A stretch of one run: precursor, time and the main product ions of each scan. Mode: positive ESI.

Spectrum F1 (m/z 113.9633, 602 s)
• 90.9479 (999)
• 99.0078 (569)
• 102.9570 (215)
• 103.0066 (468)
• 108.0110 (278)
• 111.0143 (405)
• 113.9673 (354)

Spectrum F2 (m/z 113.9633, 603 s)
• 90.9463 (901)
• 92.9497 (215)
• 99.0043 (627)
• 100.0074 (490)
• 102.0134 (999)
• 110.0199 (529)

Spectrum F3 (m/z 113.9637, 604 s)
• 74.9352 (591)
• 90.0006 (265)
• 90.9471 (999)
• 108.9990 (275)
• 113.9637 (948)

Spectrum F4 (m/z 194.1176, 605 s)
• 116.9667 (324)
• 135.0437 (999)
• 135.0675 (149)
• 149.9641 (123)
• 152.9300 (208)
• 170.9435 (143)
• 182.9831 (299)
• 187.9639 (136)
• 188.9281 (201)

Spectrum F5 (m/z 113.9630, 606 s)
• 89.9488 (350)
• 90.9478 (999)
• 91.0005 (561)
• 92.9450 (350)
• 93.9566 (368)
• 98.1372 (579)
• 99.0057 (929)
• 100.9443 (491)
• 101.0097 (508)
• 108.0097 (964)
• 108.9602 (386)
• 111.0155 (894)
• 113.9618 (386)

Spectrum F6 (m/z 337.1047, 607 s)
• 85.9484 (110)
• 107.0845 (83)
• 119.0092 (72)
• 125.0991 (102)
• 126.0285 (79)
• 136.9892 (91)
• 146.9980 (114)
• 180.9908 (83)
• 184.9915 (45)
• 189.0078 (129)
• 199.0133 (68)
• 208.8216 (68)
• 263.0280 (129)
• 263.1624 (83)
• 272.8683 (64)
• 285.8498 (79)
• 291.2117 (91)
• 292.8375 (61)
• 295.1965 (121)
• 302.8257 (95)
• 307.0855 (61)
• 310.8435 (72)
• 313.2063 (61)
• 316.9659 (72)
• 326.8810 (91)
• 331.1394 (87)
• 331.2166 (121)
• 332.1997 (79)
• 334.2277 (125)
• 335.0679 (72)
• 335.1229 (68)
• 335.2605 (110)
• 337.1037 (999)

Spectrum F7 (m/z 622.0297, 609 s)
• 99.0794 (17)
• 117.0915 (80)
• 126.0596 (17)
• 175.1314 (29)
• 176.1248 (24)
• 186.9412 (19)
• 204.0863 (22)
• 243.9379 (24)
• 245.9345 (34)
• 246.9267 (18)
• 247.9277 (26)
• 274.0462 (17)
• 287.9509 (35)
• 289.9442 (25)
• 291.9359 (16)
• 295.2229 (18)
• 316.9430 (15)
• 323.2531 (36)
• 329.9532 (19)
• 331.9651 (18)
• 356.9223 (17)
• 373.9520 (22)
• 380.8112 (15)
• 393.9706 (31)
• 395.9722 (23)
• 413.9634 (16)
• 424.2537 (19)
• 455.9857 (23)
• 477.8138 (19)
• 477.9806 (18)
• 540.0049 (109)
• 541.5503 (19)
• 558.0270 (30)
• 572.0287 (16)
• 619.3764 (22)
• 622.0290 (999)

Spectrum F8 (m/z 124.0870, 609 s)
• 83.0576 (74)
• 96.0467 (61)
• 101.9489 (84)
• 106.0274 (74)
• 115.9658 (55)
• 116.9756 (110)
• 124.0853 (999)

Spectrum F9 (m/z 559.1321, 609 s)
• 156.8934 (61)
• 169.0534 (64)
• 185.1151 (64)
• 202.0499 (113)
• 202.9654 (84)
• 214.1374 (90)
• 223.0691 (61)
• 225.0423 (77)
• 227.0243 (64)
• 228.0419 (74)
• 262.9213 (71)
• 262.9985 (61)
• 269.0040 (61)
• 274.9109 (71)
• 283.7014 (116)
• 287.0261 (77)
• 297.0822 (97)
• 299.8933 (64)
• 300.0564 (122)
• 301.0511 (84)
• 312.8603 (106)
• 313.2976 (93)
• 322.2237 (74)
• 327.1773 (64)
• 356.0697 (87)
• 357.0546 (158)
• 358.0310 (103)
• 361.0237 (74)
• 371.9370 (84)
• 373.1054 (177)
• 374.0962 (61)
• 411.7691 (87)
• 501.3939 (71)
• 509.6803 (103)
• 551.0015 (71)
• 559.1267 (999)

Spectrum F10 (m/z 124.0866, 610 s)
• 96.0422 (71)
• 115.9605 (84)
• 116.9675 (61)
• 124.0856 (999)

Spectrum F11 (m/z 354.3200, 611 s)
• 75.0245 (151)
• 77.0018 (95)
• 95.0160 (160)
• 111.1180 (59)
• 117.0731 (215)
• 121.0679 (46)
• 127.0954 (43)
• 131.0889 (82)
• 132.0856 (39)
• 143.0886 (36)
• 146.1041 (46)
• 147.0727 (39)
• 151.9876 (39)
• 176.9462 (36)
• 191.0685 (47)
• 210.9739 (46)
• 245.9140 (43)
• 252.1694 (39)
• 254.2905 (44)
• 271.2481 (39)
• 271.9559 (41)
• 291.8620 (41)
• 295.2263 (47)
• 313.2906 (51)
• 314.2972 (47)
• 329.8121 (44)
• 331.3021 (970)
• 332.2318 (39)
• 332.2635 (38)
• 332.3091 (339)
• 334.2944 (49)
• 349.3094 (177)
• 350.3089 (39)
• 351.8330 (82)
• 352.2034 (72)
• 354.3217 (999)

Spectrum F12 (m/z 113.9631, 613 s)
• 83.0621 (343)
• 89.9919 (293)
• 90.9463 (212)
• 91.0013 (252)
• 92.9998 (282)
• 93.9581 (172)
• 98.0297 (272)
• 99.0085 (242)
• 107.0128 (303)
• 108.0124 (394)
• 108.9594 (303)
• 111.0163 (494)
• 113.9619 (999)

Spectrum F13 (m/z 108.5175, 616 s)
• 87.0046 (729)
• 95.0155 (380)
• 96.0094 (999)
• 98.0133 (491)
• 99.9417 (365)

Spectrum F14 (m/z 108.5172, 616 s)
• 86.0077 (999)
• 95.0056 (295)
• 96.0031 (352)
• 96.1154 (124)
• 97.9593 (323)
• 98.0122 (485)

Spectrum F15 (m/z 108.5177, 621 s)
• 86.0044 (238)
• 87.0031 (247)
• 90.9033 (147)
• 95.0113 (202)
• 96.0095 (999)
• 98.0130 (257)

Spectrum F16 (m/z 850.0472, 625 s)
• 120.0112 (31)
• 126.0574 (33)
• 175.9854 (40)
• 184.0727 (58)
• 236.9653 (33)
• 243.1329 (29)
• 245.9370 (54)
• 248.9103 (35)
• 299.1457 (40)
• 308.1185 (38)
• 322.2785 (29)
• 339.9408 (44)
• 341.9400 (35)
• 393.0794 (41)
• 431.9526 (51)
• 434.9684 (39)
• 518.9886 (51)
• 523.9745 (35)
• 544.9513 (31)
• 561.9807 (38)
• 563.9279 (31)
• 563.9756 (59)
• 583.4613 (30)
• 625.7775 (44)
• 641.1130 (30)
• 655.9719 (35)
• 663.3932 (39)
• 675.8983 (30)
• 675.9831 (114)
• 676.9832 (61)
• 684.5909 (40)
• 808.0044 (999)
• 808.9913 (214)
• 815.0392 (39)
• 830.8868 (31)
• 850.0460 (376)

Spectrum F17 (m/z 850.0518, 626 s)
• 87.0458 (32)
• 226.9325 (31)
• 236.9620 (68)
• 256.9636 (33)
• 262.2627 (59)
• 276.9721 (40)
• 299.9299 (34)
• 341.0219 (32)
• 420.7607 (31)
• 431.9622 (89)
• 455.1897 (34)
• 502.5248 (38)
• 518.3027 (33)
• 526.7191 (31)
• 536.0882 (37)
• 543.9541 (78)
• 550.5405 (37)
• 563.9882 (72)
• 564.0361 (32)
• 637.9418 (34)
• 655.9793 (39)
• 667.6026 (34)
• 675.9818 (90)
• 693.9984 (33)
• 695.9769 (42)
• 730.3642 (31)
• 744.6207 (32)
• 803.4375 (42)
• 805.5244 (40)
• 807.8929 (77)
• 808.0028 (999)
• 808.1533 (30)
• 809.0052 (312)
• 810.0754 (38)
• 829.2075 (36)
• 850.0483 (504)

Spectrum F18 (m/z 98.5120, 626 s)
• 87.0045 (280)
• 88.0042 (185)
• 88.9524 (150)
• 90.9461 (145)
• 96.0104 (959)
• 97.0099 (999)

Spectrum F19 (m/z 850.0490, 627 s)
• 163.1102 (60)
• 186.0735 (39)
• 230.9263 (57)
• 236.0303 (46)
• 264.2679 (115)
• 274.0920 (53)
• 292.0995 (68)
• 299.9289 (80)
• 308.9247 (55)
• 319.9390 (42)
• 328.9652 (35)
• 338.0107 (58)
• 388.9842 (52)
• 411.9486 (49)
• 433.9485 (36)
• 461.9845 (35)
• 480.0087 (77)
• 541.9336 (58)
• 544.1072 (47)
• 550.5620 (41)
• 583.9720 (79)
• 624.4771 (49)
• 643.8230 (57)
• 655.9744 (41)
• 656.0190 (41)
• 675.9249 (39)
• 675.9695 (88)
• 684.9085 (44)
• 741.3972 (36)
• 773.5801 (39)
• 805.9549 (41)
• 807.9014 (38)
• 808.0018 (999)
• 809.0063 (218)
• 846.5731 (38)
• 850.0466 (633)

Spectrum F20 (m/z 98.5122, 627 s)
• 74.9346 (85)
• 87.0039 (472)
• 96.0105 (291)
• 97.0091 (999)

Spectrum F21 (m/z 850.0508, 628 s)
• 111.9807 (39)
• 127.0581 (42)
• 138.0568 (31)
• 179.0532 (32)
• 184.8911 (53)
• 263.0019 (37)
• 279.0253 (46)
• 319.9269 (34)
• 330.9787 (29)
• 359.9468 (48)
• 397.7365 (34)
• 497.1827 (29)
• 508.8552 (32)
• 563.9725 (40)
• 568.5762 (29)
• 618.1088 (37)
• 648.1418 (37)
• 655.9637 (30)
• 667.8735 (38)
• 675.9873 (88)
• 676.9867 (48)
• 685.8845 (33)
• 693.9905 (66)
• 694.9948 (32)
• 695.9819 (53)
• 722.6157 (38)
• 734.8774 (34)
• 806.4155 (35)
• 808.0023 (999)
• 808.1043 (33)
• 808.2048 (35)
• 809.0104 (185)
• 846.5646 (46)
• 847.5773 (41)
• 848.4104 (39)
• 850.0474 (354)

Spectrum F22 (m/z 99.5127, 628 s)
• 87.0085 (292)
• 87.0732 (143)
• 88.0079 (642)
• 89.0006 (448)
• 96.0103 (999)
• 97.0097 (564)
• 97.0271 (253)
• 98.0053 (201)

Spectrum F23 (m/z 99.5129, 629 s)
• 74.9357 (60)
• 87.0027 (221)
• 88.0039 (370)
• 89.0251 (82)
• 96.0104 (868)
• 97.0103 (999)
• 98.0080 (221)

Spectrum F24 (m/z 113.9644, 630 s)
• 90.9478 (350)
• 90.9982 (311)
• 92.9513 (246)
• 99.0097 (869)
• 100.0064 (558)
• 107.0144 (350)
• 113.9622 (999)

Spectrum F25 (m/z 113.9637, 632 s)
• 90.9480 (999)
• 100.0843 (329)
• 103.0152 (451)
• 108.0117 (682)

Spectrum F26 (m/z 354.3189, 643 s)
• 75.0211 (48)
• 77.0038 (58)
• 79.0172 (34)
• 80.9497 (44)
• 93.0326 (24)
• 97.0100 (34)
• 107.0709 (27)
• 115.9552 (29)
• 117.0809 (37)
• 118.0760 (30)
• 121.0636 (27)
• 125.1156 (22)
• 131.0931 (67)
• 136.0844 (24)
• 146.1062 (33)
• 147.0877 (29)
• 153.1144 (38)
• 159.0943 (24)
• 174.1380 (24)
• 176.1143 (26)
• 192.0813 (27)
• 207.7537 (29)
• 250.2196 (26)
• 310.1061 (23)
• 313.2929 (139)
• 313.7694 (30)
• 331.3019 (999)
• 332.3072 (245)
• 333.3018 (26)
• 333.8762 (23)
• 339.0071 (26)
• 340.7900 (27)
• 346.3313 (23)
• 349.3138 (157)
• 352.2054 (23)
• 354.3181 (967)

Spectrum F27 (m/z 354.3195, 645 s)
• 75.0272 (61)
• 77.0050 (105)
• 79.0225 (39)
• 93.0377 (39)
• 95.0161 (46)
• 101.0429 (25)
• 106.0234 (18)
• 107.0522 (32)
• 112.0852 (18)
• 113.0238 (36)
• 115.9632 (39)
• 116.0490 (22)
• 117.0741 (93)
• 118.0737 (32)
• 131.0898 (131)
• 132.0896 (26)
• 140.0860 (35)
• 147.0848 (36)
• 149.0959 (20)
• 195.1441 (21)
• 239.0951 (23)
• 245.2273 (27)
• 294.9440 (28)
• 295.2840 (29)
• 311.2868 (25)
• 313.2897 (142)
• 314.2965 (32)
• 330.1115 (20)
• 331.2437 (36)
• 331.3037 (888)
• 332.3047 (185)
• 333.3085 (77)
• 340.7787 (25)
• 349.3103 (91)
• 350.3165 (91)
• 354.3200 (999)

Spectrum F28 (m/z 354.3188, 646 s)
• 75.0256 (109)
• 84.0315 (23)
• 87.0244 (30)
• 93.0356 (42)
• 95.0185 (23)
• 96.0144 (22)
• 111.1184 (43)
• 113.0270 (24)
• 113.0729 (28)
• 117.0745 (72)
• 121.0592 (35)
• 131.0916 (92)
• 133.1019 (32)
• 143.0838 (26)
• 145.1042 (39)
• 167.1755 (33)
• 176.8056 (33)
• 195.1454 (22)
• 209.1491 (23)
• 209.2309 (27)
• 231.2142 (30)
• 257.2331 (29)
• 269.8836 (28)
• 313.2948 (156)
• 314.2603 (26)
• 314.3030 (39)
• 331.3032 (999)
• 331.7348 (22)
• 332.2461 (35)
• 332.3074 (175)
• 333.2862 (25)
• 349.3154 (177)
• 350.2963 (25)
• 350.3358 (33)
• 352.0773 (26)
• 354.3177 (882)

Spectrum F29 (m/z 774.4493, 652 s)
• 87.0427 (116)
• 126.0568 (182)
• 138.0526 (473)
• 143.0996 (96)
• 144.0492 (189)
• 144.0691 (268)
• 164.9579 (165)
• 167.0370 (291)
• 178.0495 (162)
• 186.0771 (585)
• 200.9702 (152)
• 204.0853 (999)
• 205.0899 (155)
• 250.2534 (146)
• 262.2570 (328)
• 263.8176 (89)
• 264.2702 (430)
• 265.2722 (232)
• 273.6989 (112)
• 274.1003 (390)
• 280.9264 (96)
• 283.0689 (103)
• 292.1004 (301)
• 366.1431 (516)
• 383.9333 (89)
• 465.2557 (106)
• 528.5061 (129)
• 529.5503 (106)
• 546.5433 (357)
• 548.5449 (199)
• 549.5321 (126)
• 693.9902 (394)
• 710.5302 (106)
• 711.5641 (93)
• 727.4897 (96)
• 728.5496 (109)

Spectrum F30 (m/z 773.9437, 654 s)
• 87.0426 (113)
• 126.0565 (142)
• 132.9867 (109)
• 138.0516 (193)
• 144.0643 (241)
• 155.0896 (113)
• 168.0626 (190)
• 184.0749 (109)
• 186.0776 (460)
• 204.0608 (150)
• 204.0878 (536)
• 238.0721 (117)
• 262.2531 (627)
• 264.2722 (999)
• 265.2767 (135)
• 274.0935 (766)
• 275.0960 (131)
• 277.0899 (109)
• 292.1006 (354)
• 366.1404 (962)
• 388.2925 (175)
• 468.1675 (109)
• 531.5330 (117)
• 537.3556 (109)
• 546.5336 (222)
• 547.5122 (117)
• 548.5396 (146)
• 566.5492 (270)
• 693.9821 (623)
• 694.9885 (146)
• 708.5789 (139)
• 710.5928 (179)
• 728.6054 (175)
• 736.0490 (160)
• 760.6931 (135)
• 770.5322 (113)

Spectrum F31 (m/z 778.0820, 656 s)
• 115.0758 (124)
• 121.0298 (146)
• 127.0363 (115)
• 138.0544 (190)
• 144.0610 (181)
• 167.0529 (115)
• 184.0753 (407)
• 186.0762 (393)
• 188.0970 (124)
• 197.0222 (217)
• 204.0871 (774)
• 235.9922 (133)
• 252.2674 (248)
• 264.2672 (416)
• 265.2694 (155)
• 266.2780 (115)
• 294.8615 (119)
• 333.7101 (177)
• 366.1408 (398)
• 367.1486 (314)
• 377.0365 (128)
• 384.7643 (155)
• 449.9648 (208)
• 458.7806 (150)
• 462.7505 (124)
• 501.7095 (133)
• 530.5263 (203)
• 531.5430 (150)
• 548.5505 (168)
• 557.8261 (150)
• 568.5633 (159)
• 693.9920 (999)
• 695.0068 (256)
• 711.6047 (141)
• 736.0420 (177)
• 778.0912 (279)

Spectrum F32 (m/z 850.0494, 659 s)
• 138.0530 (23)
• 164.8327 (31)
• 164.9452 (21)
• 205.0167 (21)
• 248.9200 (27)
• 266.9262 (21)
• 286.8162 (30)
• 290.9185 (21)
• 299.0450 (22)
• 314.0801 (25)
• 317.9268 (28)
• 319.9284 (37)
• 337.9368 (24)
• 347.8008 (21)
• 359.9412 (35)
• 431.9295 (36)
• 435.3014 (21)
• 448.7849 (24)
• 523.9669 (46)
• 543.9597 (106)
• 564.9673 (40)
• 577.1508 (23)
• 624.9885 (39)
• 643.4541 (21)
• 662.5487 (30)
• 675.9830 (22)
• 676.0228 (23)
• 734.8238 (32)
• 805.5417 (39)
• 807.8135 (21)
• 807.9998 (999)
• 808.9400 (45)
• 809.0067 (146)
• 809.3790 (27)
• 846.5478 (41)
• 850.0505 (465)

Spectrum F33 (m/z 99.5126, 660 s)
• 76.9326 (90)
• 78.9981 (186)
• 87.0281 (113)
• 87.9967 (164)
• 92.9443 (113)
• 97.0079 (999)
• 98.0071 (497)

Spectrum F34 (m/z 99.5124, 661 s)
• 79.0116 (28)
• 79.9964 (57)
• 87.0032 (47)
• 88.0050 (61)
• 91.0100 (77)
• 92.8604 (38)
• 92.9475 (36)
• 96.0106 (115)
• 97.0096 (999)
• 98.0069 (57)

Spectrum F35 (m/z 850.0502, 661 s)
• 132.9857 (23)
• 144.0696 (24)
• 183.9503 (36)
• 184.9701 (25)
• 225.9679 (29)
• 243.9508 (40)
• 254.9366 (25)
• 299.9309 (32)
• 304.7222 (24)
• 319.9347 (24)
• 339.9413 (40)
• 359.9507 (29)
• 412.1826 (26)
• 431.9406 (28)
• 450.9709 (25)
• 451.9638 (25)
• 500.2413 (24)
• 538.6637 (26)
• 543.9566 (29)
• 627.9231 (28)
• 655.9656 (50)
• 657.9438 (26)
• 675.9794 (110)
• 693.9868 (42)
• 722.5715 (31)
• 731.6321 (28)
• 741.9231 (24)
• 749.4998 (25)
• 766.0342 (33)
• 807.8702 (24)
• 808.0002 (999)
• 809.0065 (273)
• 809.7656 (24)
• 810.0305 (28)
• 823.2327 (33)
• 850.0557 (494)

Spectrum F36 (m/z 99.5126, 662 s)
• 87.0073 (149)
• 88.0058 (235)
• 92.9460 (60)
• 93.0057 (112)
• 97.0096 (999)
• 98.0081 (96)

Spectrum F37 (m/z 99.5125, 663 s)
• 76.9311 (106)
• 87.0063 (161)
• 88.0056 (152)
• 96.0090 (391)
• 97.0088 (999)
• 97.0831 (64)
• 98.0034 (405)

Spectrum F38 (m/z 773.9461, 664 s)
• 126.0551 (184)
• 138.0552 (202)
• 144.0672 (251)
• 166.0487 (202)
• 167.0330 (322)
• 179.0318 (125)
• 184.0686 (309)
• 186.0798 (314)
• 204.0641 (152)
• 204.0891 (999)
• 205.0864 (179)
• 219.0648 (125)
• 233.1554 (152)
• 243.9343 (157)
• 256.0929 (152)
• 262.2557 (345)
• 264.2686 (659)
• 265.2716 (175)
• 274.0947 (327)
• 275.0997 (143)
• 282.2778 (233)
• 292.1031 (358)
• 299.0554 (130)
• 317.9553 (157)
• 366.1400 (927)
• 367.1449 (269)
• 386.2717 (152)
• 422.9590 (157)
• 530.5195 (278)
• 537.2750 (152)
• 546.5277 (466)
• 548.5287 (493)
• 693.9363 (152)
• 693.9977 (278)
• 731.6166 (130)
• 736.0419 (233)

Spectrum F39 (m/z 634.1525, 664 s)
• 87.0418 (147)
• 108.0860 (92)
• 117.0892 (89)
• 165.0744 (78)
• 175.0342 (72)
• 179.0347 (130)
• 197.1138 (85)
• 198.0125 (89)
• 225.0377 (72)
• 229.1393 (95)
• 249.1044 (78)
• 287.0145 (167)
• 302.0634 (68)
• 309.9025 (113)
• 330.1887 (75)
• 337.2379 (113)
• 346.7858 (82)
• 359.2059 (89)
• 366.0375 (95)
• 373.0906 (194)
• 374.1024 (242)
• 377.2501 (95)
• 415.8475 (92)
• 432.9684 (157)
• 446.1291 (82)
• 448.1419 (211)
• 450.1063 (82)
• 515.3875 (116)
• 554.7795 (72)
• 565.1935 (85)
• 567.2275 (72)
• 585.5236 (95)
• 631.3961 (177)
• 634.1497 (999)

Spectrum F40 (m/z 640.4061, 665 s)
• 87.0431 (274)
• 137.0102 (51)
• 140.0854 (39)
• 145.0873 (87)
• 157.1191 (33)
• 171.0126 (48)
• 200.1232 (31)
• 203.1277 (57)
• 220.0161 (35)
• 262.2566 (29)
• 285.0817 (30)
• 287.1863 (35)
• 337.1560 (28)
• 391.3066 (61)
• 518.3019 (30)
• 630.8934 (33)
• 632.9860 (39)
• 637.4184 (33)
• 637.9314 (272)
• 638.1022 (28)
• 638.4366 (208)
• 638.8825 (36)
• 640.4079 (999)

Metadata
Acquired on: maXis
Study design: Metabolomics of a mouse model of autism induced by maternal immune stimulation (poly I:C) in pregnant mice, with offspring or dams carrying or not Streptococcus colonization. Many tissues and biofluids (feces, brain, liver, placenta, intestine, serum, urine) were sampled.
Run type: blank
Title: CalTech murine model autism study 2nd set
